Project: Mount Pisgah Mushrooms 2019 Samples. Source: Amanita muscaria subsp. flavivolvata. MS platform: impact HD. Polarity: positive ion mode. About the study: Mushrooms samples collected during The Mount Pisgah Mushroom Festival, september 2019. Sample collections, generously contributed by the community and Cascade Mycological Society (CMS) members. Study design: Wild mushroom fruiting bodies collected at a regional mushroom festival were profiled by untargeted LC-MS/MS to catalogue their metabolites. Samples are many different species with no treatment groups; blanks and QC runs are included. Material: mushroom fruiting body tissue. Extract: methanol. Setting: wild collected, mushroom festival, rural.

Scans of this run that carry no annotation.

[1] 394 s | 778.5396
<pre>
81.0379[2]
86.0659[6]
124.9736[2]
146.9577[58]
164.9681[2]
184.0528[100]
185.0574[5]
237.2043[2]
439.2194[3]
465.2338[4]
573.4865[20]
574.4904[9]
595.4672[60]
596.4702[23]
597.4767[5]
599.5049[9]
719.4648[40]
720.4689[17]
721.4707[7]
776.6050[3]
778.5394[52]
</pre>

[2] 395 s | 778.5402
<pre>
86.0651[7]
104.0789[2]
146.9579[59]
184.0526[100]
185.0562[7]
207.9794[4]
263.2209[3]
465.2351[3]
573.4852[20]
574.4883[6]
575.5010[4]
595.4687[51]
596.4719[23]
597.4783[6]
599.5060[5]
719.4625[36]
720.4703[17]
721.4750[5]
776.6093[5]
778.5397[51]
</pre>

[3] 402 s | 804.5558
<pre>
86.0651[8]
146.9580[89]
147.9613[3]
164.9702[4]
184.0529[4]
263.2229[3]
465.2343[7]
502.3253[2]
524.3098[2]
599.5030[29]
600.5072[13]
601.5107[3]
621.4857[94]
622.4892[42]
623.4930[9]
745.4808[68]
746.4842[33]
747.4872[8]
804.5553[100]
</pre>

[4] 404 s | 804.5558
<pre>
86.0650[8]
146.9578[83]
147.9610[2]
164.9700[3]
184.0530[4]
263.2229[4]
465.2337[7]
466.2365[2]
502.3256[2]
524.3087[2]
599.5035[29]
600.5063[11]
601.5095[3]
621.4855[94]
622.4891[40]
623.4918[8]
745.4806[69]
746.4840[32]
747.4880[8]
804.5546[100]
</pre>

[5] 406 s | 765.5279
<pre>
109.0724[3]
120.9395[30]
145.9728[5]
163.9865[100]
164.9884[3]
181.9991[3]
184.0542[11]
263.2217[3]
265.2376[3]
439.2179[4]
441.2304[5]
575.5013[7]
576.5054[17]
577.5092[28]
578.5152[5]
601.5178[40]
602.5226[18]
603.5207[5]
623.5002[67]
624.5048[26]
625.5057[7]
641.5049[3]
721.4810[33]
722.4836[17]
723.4861[4]
765.5275[28]
</pre>

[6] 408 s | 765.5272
<pre>
109.0735[2]
120.9393[34]
123.0905[2]
145.9740[5]
163.9860[100]
164.9894[3]
181.9966[2]
184.0528[11]
263.2230[3]
265.2383[5]
337.2637[2]
439.2108[4]
441.2320[5]
575.4997[5]
576.5087[14]
577.5091[32]
578.5114[8]
601.5200[52]
602.5217[17]
603.5255[5]
623.5009[76]
624.5063[22]
625.5078[7]
641.5115[4]
642.5165[2]
721.4805[36]
722.4835[16]
723.4839[2]
765.5280[28]
</pre>

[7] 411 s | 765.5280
<pre>
81.0382[2]
95.0559[5]
120.9392[35]
145.9733[6]
163.9865[100]
164.9899[3]
181.9993[3]
184.0535[11]
185.0571[2]
263.2203[4]
264.2251[2]
265.2346[4]
351.2623[2]
439.2124[4]
441.2304[5]
457.2246[3]
575.5018[6]
576.5067[16]
577.5081[32]
578.5107[5]
601.5195[42]
602.5224[17]
603.5236[4]
623.5009[74]
624.5040[26]
625.5103[10]
641.5154[4]
721.4801[36]
722.4848[15]
723.4890[5]
765.5258[31]
</pre>

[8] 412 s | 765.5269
<pre>
95.0547[5]
109.0736[4]
120.9395[40]
121.0740[2]
145.9734[5]
163.9856[100]
164.9874[5]
181.9994[2]
184.0529[9]
263.2203[3]
265.2357[3]
439.2157[5]
440.2194[2]
441.2337[5]
575.5045[4]
576.5071[20]
577.5109[41]
578.5119[5]
601.5189[44]
602.5239[17]
603.5273[6]
623.5015[71]
624.5029[27]
625.5097[9]
641.5137[4]
642.5121[2]
721.4790[36]
722.4852[13]
723.4851[5]
762.6319[2]
765.5255[27]
</pre>

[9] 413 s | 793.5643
<pre>
86.0652[3]
146.9576[9]
184.0531[100]
185.0569[7]
599.5025[5]
621.4874[11]
622.4909[4]
745.4810[14]
746.4813[6]
782.5707[23]
783.5775[11]
784.5789[3]
</pre>

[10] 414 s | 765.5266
<pre>
95.0559[3]
120.9395[36]
123.0916[3]
135.0914[2]
138.9510[2]
145.9738[5]
163.9859[100]
164.9876[2]
181.9972[2]
184.0528[12]
263.2231[3]
264.2257[3]
265.2400[2]
337.2603[3]
350.2570[2]
439.2176[2]
441.2354[7]
457.2257[2]
459.2444[2]
575.4964[6]
576.5045[18]
577.5082[36]
578.5157[4]
601.5179[44]
602.5215[15]
603.5254[4]
623.5020[69]
624.5054[25]
625.5049[8]
641.5108[4]
721.4783[39]
722.4844[15]
723.4769[3]
762.6180[2]
765.5272[27]
</pre>

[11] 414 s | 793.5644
<pre>
86.0657[3]
146.9590[6]
184.0529[100]
185.0551[6]
186.0572[3]
535.4973[2]
599.5005[3]
600.5050[3]
621.4847[11]
622.4879[5]
736.5374[9]
737.5392[3]
745.4867[11]
746.4854[7]
747.4895[2]
782.5723[25]
783.5810[11]
784.5776[5]
</pre>

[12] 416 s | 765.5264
<pre>
81.0370[3]
95.0555[3]
120.9397[31]
145.9748[4]
163.9863[100]
164.9916[3]
181.9972[5]
184.0532[7]
263.2223[5]
265.2382[5]
314.2676[3]
338.2679[2]
439.2219[5]
441.2326[7]
457.2290[5]
459.2386[2]
500.3845[2]
575.5017[8]
576.5064[15]
577.5098[46]
578.5112[8]
579.5147[2]
601.5178[51]
602.5229[15]
603.5281[6]
623.5029[71]
624.5046[26]
625.5095[7]
627.5305[5]
641.5182[4]
721.4818[39]
722.4862[16]
723.4844[3]
762.6244[3]
763.6301[2]
765.5292[29]
</pre>

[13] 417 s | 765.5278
<pre>
81.0368[2]
95.0556[5]
109.0726[2]
120.9392[43]
123.0900[4]
137.1056[3]
145.9735[5]
163.9858[100]
164.9894[3]
184.0526[7]
186.0576[2]
263.2263[5]
265.2380[2]
439.2162[4]
441.2301[5]
457.2269[5]
575.5005[6]
576.5052[20]
577.5092[42]
578.5137[7]
579.5176[2]
601.5197[44]
602.5223[15]
603.5298[4]
623.5010[66]
624.5046[26]
625.5063[6]
627.5323[8]
628.5331[4]
641.5076[3]
721.4800[38]
722.4870[14]
723.4886[5]
762.5074[2]
762.6197[3]
765.5265[28]
</pre>

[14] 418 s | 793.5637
<pre>
146.9578[10]
184.0530[100]
185.0569[8]
599.5029[3]
621.4871[11]
622.4873[7]
623.4954[2]
745.4824[12]
746.4896[6]
782.5676[18]
783.5753[10]
784.5844[4]
</pre>

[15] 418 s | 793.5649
<pre>
146.9577[10]
184.0529[100]
185.0560[6]
599.5018[4]
621.4891[11]
622.4904[6]
745.4815[11]
746.4843[6]
747.4865[3]
782.5740[24]
783.5792[14]
784.5732[4]
</pre>

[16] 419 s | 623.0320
<pre>
287.9362[4]
289.9297[7]
329.9453[4]
331.9461[9]
351.9525[7]
353.9488[4]
373.9581[4]
393.9634[20]
413.9696[12]
415.9643[9]
455.9828[17]
457.9742[6]
475.9891[16]
477.9869[34]
478.9755[5]
540.0043[77]
541.0070[11]
558.0167[25]
623.0308[100]
</pre>

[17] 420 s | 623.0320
<pre>
274.9203[5]
287.9318[6]
289.9289[6]
290.9133[4]
291.9284[5]
331.9421[10]
351.9496[4]
353.9467[4]
393.9635[16]
395.9570[5]
413.9707[10]
415.9658[14]
455.9816[18]
457.9773[4]
475.9886[17]
477.9837[35]
478.9850[5]
540.0034[89]
541.0066[11]
558.0128[25]
623.0329[100]
</pre>

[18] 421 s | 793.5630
<pre>
86.0643[3]
146.9582[10]
163.9868[3]
184.0526[100]
185.0555[6]
186.0592[3]
599.5018[4]
621.4862[11]
622.4872[6]
745.4800[16]
746.4853[6]
747.4873[3]
782.5743[24]
783.5763[11]
784.5831[5]
</pre>

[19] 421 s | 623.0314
<pre>
125.9686[4]
269.9242[5]
287.9394[5]
289.9297[5]
331.9442[12]
333.9376[6]
351.9525[7]
353.9460[6]
354.9340[4]
393.9639[15]
413.9714[11]
415.9725[10]
455.9829[16]
475.9926[21]
477.9854[24]
540.0041[93]
541.0028[10]
558.0143[32]
623.0320[100]
</pre>

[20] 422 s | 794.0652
<pre>
146.9577[7]
163.9857[2]
184.0531[100]
185.0558[6]
599.5024[2]
621.4878[10]
622.4846[3]
623.4900[2]
745.4805[12]
746.4847[6]
747.4932[2]
782.5733[18]
783.5746[12]
784.5736[4]
</pre>

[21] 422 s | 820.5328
<pre>
86.0648[15]
95.0549[8]
109.0713[6]
146.9596[13]
162.9339[74]
163.9864[10]
164.9340[6]
181.0600[5]
184.0535[95]
185.0580[11]
225.0444[6]
561.4767[7]
575.5038[36]
576.5063[23]
577.5052[7]
599.5164[11]
601.5198[29]
602.5239[10]
603.5253[8]
621.4830[11]
631.5714[6]
637.4668[9]
639.5129[12]
659.5978[22]
660.6086[8]
681.5769[12]
760.4823[9]
761.4539[100]
762.4581[50]
763.4662[31]
764.4604[7]
764.5104[6]
783.5782[6]
817.5431[7]
817.6609[7]
820.5304[80]
</pre>

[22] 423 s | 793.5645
<pre>
86.0644[3]
146.9583[11]
163.9859[3]
184.0531[100]
185.0555[9]
599.5034[3]
621.4860[12]
622.4890[5]
745.4823[13]
746.4805[6]
747.4885[3]
782.5726[27]
783.5771[15]
784.5810[5]
785.5908[2]
790.5403[3]
</pre>

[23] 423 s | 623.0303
<pre>
287.9342[6]
331.9412[6]
349.9561[5]
393.9634[18]
413.9736[12]
415.9653[15]
455.9800[19]
457.9780[6]
475.9878[17]
477.9859[33]
478.9757[5]
540.0040[94]
541.0088[11]
558.0181[29]
623.0344[100]
</pre>

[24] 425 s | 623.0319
<pre>
125.9640[4]
331.9406[7]
351.9492[5]
353.9440[5]
393.9619[14]
395.9600[5]
413.9738[11]
415.9648[16]
416.9588[4]
455.9815[12]
475.9885[12]
477.9850[32]
478.9785[4]
495.9934[4]
540.0026[84]
541.0049[11]
558.0128[24]
621.4093[5]
623.0317[100]
</pre>

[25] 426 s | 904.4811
<pre>
83.0524[2]
104.0831[3]
146.9590[5]
175.1003[3]
184.0536[6]
188.0695[3]
220.0192[3]
250.0306[2]
277.2035[3]
289.9780[4]
305.0771[2]
305.9687[100]
306.9678[13]
307.9695[3]
505.1341[2]
599.5030[7]
600.5033[4]
601.5134[8]
602.5175[5]
603.5367[27]
604.5384[13]
619.4661[4]
750.5542[4]
759.4604[2]
782.5684[4]
786.5080[3]
802.5643[3]
803.5449[2]
804.5572[2]
819.5321[2]
870.5846[3]
886.4796[2]
901.6441[2]
901.7742[5]
902.4942[3]
904.4796[42]
</pre>

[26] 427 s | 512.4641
<pre>
82.0321[2]
163.1248[2]
215.1142[2]
221.2077[2]
224.2193[5]
236.2204[19]
237.2239[5]
238.2370[28]
239.2449[4]
244.2065[3]
250.2370[100]
251.2413[24]
256.2484[7]
268.2474[15]
269.2488[3]
283.2512[9]
406.2990[6]
464.4382[2]
469.3609[3]
476.4481[6]
477.4431[3]
495.4524[2]
509.3496[2]
</pre>

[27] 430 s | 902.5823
<pre>
188.0716[5]
206.0846[2]
220.0205[7]
263.2216[3]
286.0550[4]
304.0665[4]
305.9683[15]
599.5034[100]
600.5063[43]
601.5111[9]
603.5328[2]
818.5400[8]
819.5426[3]
902.5817[2]
</pre>

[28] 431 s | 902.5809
<pre>
123.0902[2]
188.0721[6]
220.0198[8]
263.2233[6]
268.0443[2]
286.0551[3]
304.0679[4]
305.9698[8]
599.5029[100]
600.5067[40]
601.5117[12]
818.5377[5]
819.5439[3]
</pre>

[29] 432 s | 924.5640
<pre>
120.9414[2]
146.9572[3]
163.9871[9]
184.0494[4]
206.0011[13]
228.0656[5]
230.0037[2]
283.9904[3]
290.0273[36]
291.0303[3]
308.0402[13]
324.9908[4]
326.0514[100]
327.0516[13]
371.0888[2]
439.2162[3]
502.3194[2]
575.5021[3]
599.5012[10]
600.5026[3]
602.5193[2]
621.4891[12]
622.4899[5]
623.4840[2]
643.5277[3]
719.4661[10]
720.4590[3]
762.5054[4]
763.5206[2]
804.5449[7]
805.5244[2]
888.5385[8]
889.5382[4]
906.5573[4]
921.7474[2]
924.5660[44]
</pre>

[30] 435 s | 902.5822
<pre>
152.0489[2]
188.0728[6]
206.0841[2]
220.0197[6]
263.2224[7]
268.0446[3]
286.0555[5]
304.0663[5]
305.9689[12]
306.9716[3]
599.5032[100]
600.5055[45]
601.5101[8]
818.5394[3]
819.5429[3]
902.5855[3]
</pre>

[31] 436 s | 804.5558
<pre>
86.0649[5]
146.9579[92]
147.9626[3]
164.9704[3]
184.0537[7]
207.9809[6]
263.2238[3]
465.2331[6]
502.3253[3]
524.3073[3]
575.5056[2]
599.5061[26]
600.5074[14]
601.5159[5]
621.4866[92]
622.4911[36]
623.4956[12]
624.5031[3]
717.4429[3]
745.4821[64]
746.4857[27]
747.4901[8]
748.4916[3]
804.5567[100]
</pre>

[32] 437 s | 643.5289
<pre>
124.0572[2]
132.0805[2]
209.0592[2]
237.0983[2]
282.2649[2]
283.2715[3]
299.2991[2]
310.3118[2]
328.3365[2]
361.2668[2]
442.2318[1]
565.5681[3]
566.5664[2]
640.4395[5]
640.9662[3]
641.3334[2]
641.3771[3]
641.4741[2]
641.5936[2]
643.5282[100]
</pre>

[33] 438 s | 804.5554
<pre>
81.0386[3]
86.0649[11]
87.0681[2]
146.9579[91]
147.9617[2]
164.9693[4]
184.0525[8]
207.9805[9]
263.2223[5]
465.2359[7]
466.2386[3]
502.3326[3]
524.3035[2]
575.5002[3]
599.5040[28]
600.5071[10]
601.5150[7]
602.5298[2]
621.4857[93]
622.4892[38]
623.4935[13]
624.4987[3]
717.4437[3]
745.4797[69]
746.4843[30]
747.4913[9]
748.4976[3]
804.5559[100]
</pre>

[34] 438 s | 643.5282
<pre>
122.0714[2]
123.0893[2]
281.2865[2]
282.2694[4]
291.1457[2]
310.2993[2]
311.3028[2]
327.3281[2]
375.2454[2]
565.5585[2]
640.4347[2]
643.5282[100]
</pre>

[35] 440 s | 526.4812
<pre>
236.2210[5]
238.2367[26]
239.2397[5]
250.2377[100]
251.2418[21]
252.2507[5]
264.2542[16]
265.2578[4]
268.2495[11]
269.2527[3]
282.2650[3]
478.4592[2]
490.4606[3]
</pre>

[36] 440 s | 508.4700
<pre>
109.0688[2]
122.0710[4]
224.2228[4]
231.0792[2]
236.2262[3]
237.0942[3]
238.2373[29]
239.2384[2]
250.2370[100]
251.2414[24]
252.2496[6]
255.1067[3]
262.2349[3]
264.2517[10]
265.2554[2]
268.2498[14]
269.2527[3]
282.2698[4]
283.2491[4]
490.4602[3]
505.3231[3]
506.2805[3]
</pre>

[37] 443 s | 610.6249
<pre>
281.2816[29]
282.2662[100]
283.2690[19]
284.2719[2]
299.2934[43]
300.2985[11]
309.3166[27]
310.2998[100]
311.3004[24]
312.3040[3]
327.3268[47]
328.3312[7]
565.5660[44]
566.5685[15]
567.5706[3]
</pre>

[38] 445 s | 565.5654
<pre>
105.0414[2]
281.2834[20]
282.2666[92]
283.2709[21]
299.2935[31]
300.2950[7]
309.3154[24]
310.3000[100]
311.3033[26]
312.3052[2]
327.3259[17]
328.3273[6]
563.3730[4]
565.5634[8]
</pre>

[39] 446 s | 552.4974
<pre>
83.0543[2]
95.0544[2]
96.0503[5]
97.0715[3]
105.0414[4]
108.0532[3]
119.0585[3]
121.0745[2]
133.0755[5]
135.0905[3]
147.0932[2]
161.1104[3]
247.2266[4]
258.2276[13]
259.2288[10]
260.2314[2]
262.2396[8]
264.2542[4]
276.2550[100]
277.2581[19]
278.2613[2]
294.2674[12]
295.2700[2]
324.2786[3]
336.2791[3]
354.2911[7]
516.4710[5]
517.4771[2]
534.4824[2]
550.6265[9]
</pre>

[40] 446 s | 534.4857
<pre>
95.0552[3]
96.0503[4]
105.0419[5]
107.0560[3]
108.0529[4]
109.0729[3]
111.0891[3]
119.0588[5]
121.0751[3]
122.0683[3]
133.0770[6]
135.0906[3]
147.0927[8]
149.1078[4]
161.1103[4]
177.1435[3]
189.1463[2]
233.2083[3]
240.2236[2]
247.2240[4]
258.2284[18]
259.2285[12]
260.2337[4]
262.2384[12]
263.2422[4]
264.2540[4]
276.2556[100]
277.2584[19]
278.2633[3]
282.2672[9]
294.2656[13]
295.2716[5]
354.2982[6]
516.4792[3]
531.4380[2]
532.3954[3]
</pre>
